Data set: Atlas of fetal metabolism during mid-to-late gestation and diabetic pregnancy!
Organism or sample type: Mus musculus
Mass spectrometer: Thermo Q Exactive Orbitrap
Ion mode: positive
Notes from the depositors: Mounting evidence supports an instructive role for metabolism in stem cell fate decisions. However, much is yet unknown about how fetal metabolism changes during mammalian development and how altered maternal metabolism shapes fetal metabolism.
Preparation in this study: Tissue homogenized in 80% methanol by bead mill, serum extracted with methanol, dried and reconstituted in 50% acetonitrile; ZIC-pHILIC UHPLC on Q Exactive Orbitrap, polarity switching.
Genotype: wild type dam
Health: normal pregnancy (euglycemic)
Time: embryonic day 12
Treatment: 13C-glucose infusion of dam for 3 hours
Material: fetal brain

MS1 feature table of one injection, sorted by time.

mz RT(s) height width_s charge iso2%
307.0815 610 4.0e6 17 2 -
171.1120 610 1.4e6 137 - -
635.1384 610 6.1e5 23 1 9
309.1638 610 4.7e5 20 1 -
104.1069 613 4.3e6 10 - -
203.1494 620 3.8e6 20 1 1
104.1069 627 1.6e7 24 1 -
105.1102 627 9.0e5 27 1 -
547.9688 637 3.4e5 24 1 16
501.9997 640 1.3e6 20 1 12
484.9730 640 4.0e5 20 1 14
210.0600 644 1.0e6 20 1 23
104.0706 644 8.8e5 343 - -
212.0899 644 2.7e5 34 - -
215.0150 647 7.1e5 24 - -
483.9893 657 5.4e5 20 1 5
189.1589 660 1.5e6 20 1 -
191.1381 664 4.8e5 24 1 -
306.0914 664 4.4e5 17 1 -
115.0864 671 3.5e5 28 1 -
133.0966 674 4.0e6 28 1 2
116.0704 674 9.9e5 28 1 2
134.1000 674 3.0e5 28 - -
189.1338 695 5.6e5 28 1 -
161.1277 702 2.3e6 28 1 -
169.0940 741 9.3e5 17 - -
358.1986 744 2.1e6 23 1 4
293.2167 744 5.2e5 13 1 -
147.1121 747 2.6e7 23 1 -
130.0858 747 1.5e6 23 1 -
468.1800 750 2.2e6 16 1 6
322.0751 754 7.5e6 20 1 4
344.0568 754 1.4e6 23 1 4
665.1254 754 4.9e5 16 1 11
555.1439 754 2.7e5 17 1 -
304.0646 754 2.7e5 20 1 -
246.1799 757 9.0e5 23 1 -
175.1181 781 2.8e7 30 1 -
197.1000 781 4.0e5 23 1 -
176.1156 781 3.9e5 34 1 -
386.2046 781 2.9e5 27 1 4
189.1337 815 5.0e6 24 1 -
257.9314 836 2.8e5 24 - -
234.0759 1094 5.6e5 473 - -
128.9529 1103 5.9e6 24 1 1
168.9451 1103 2.9e6 24 1 1
234.9165 1103 1.1e6 24 1 1
296.9163 1103 6.2e5 24 1 2
274.9086 1103 5.5e5 30 1 1
318.8982 1103 4.1e5 34 1 2
106.9714 1103 3.5e5 27 - -
274.9344 1103 3.3e5 24 1 -
380.8981 1103 2.6e5 34 - -
184.9190 1117 6.5e5 21 - -
144.9267 1120 2.7e6 24 1 7
94.9296 1120 4.6e5 10 - -
200.8929 1124 5.5e5 34 - -
78.9559 1127 6.8e5 38 - -
138.9188 1131 7.7e5 13 1 17
282.8379 1131 2.4e5 27 - -
160.9005 1134 4.7e6 27 1 15
216.8667 1134 7.6e5 24 1 21
176.8744 1137 7.1e6 24 1 22
94.9296 1137 3.3e6 31 - -
250.0496 1137 1.7e6 72 1 -
276.8300 1137 6.2e5 24 1 29
96.9277 1137 5.3e5 27 - -
298.8117 1137 4.2e5 24 1 29
260.8562 1137 4.1e5 24 1 21
232.8405 1137 3.7e5 24 - -
338.8300 1137 3.6e5 24 1 27
144.9268 1203 2.4e5 38 - -
212.0939 1370 1.1e7 221 1 5
234.0759 1370 6.9e5 165 1 -
276.1943 1373 4.4e5 23 1 -
279.1576 1373 2.5e5 23 1 -
228.1947 1376 7.3e5 23 1 -
237.1949 1380 2.4e5 23 1 -
202.1792 1389 5.7e5 41 1 -
274.2724 1389 3.5e5 17 1 -
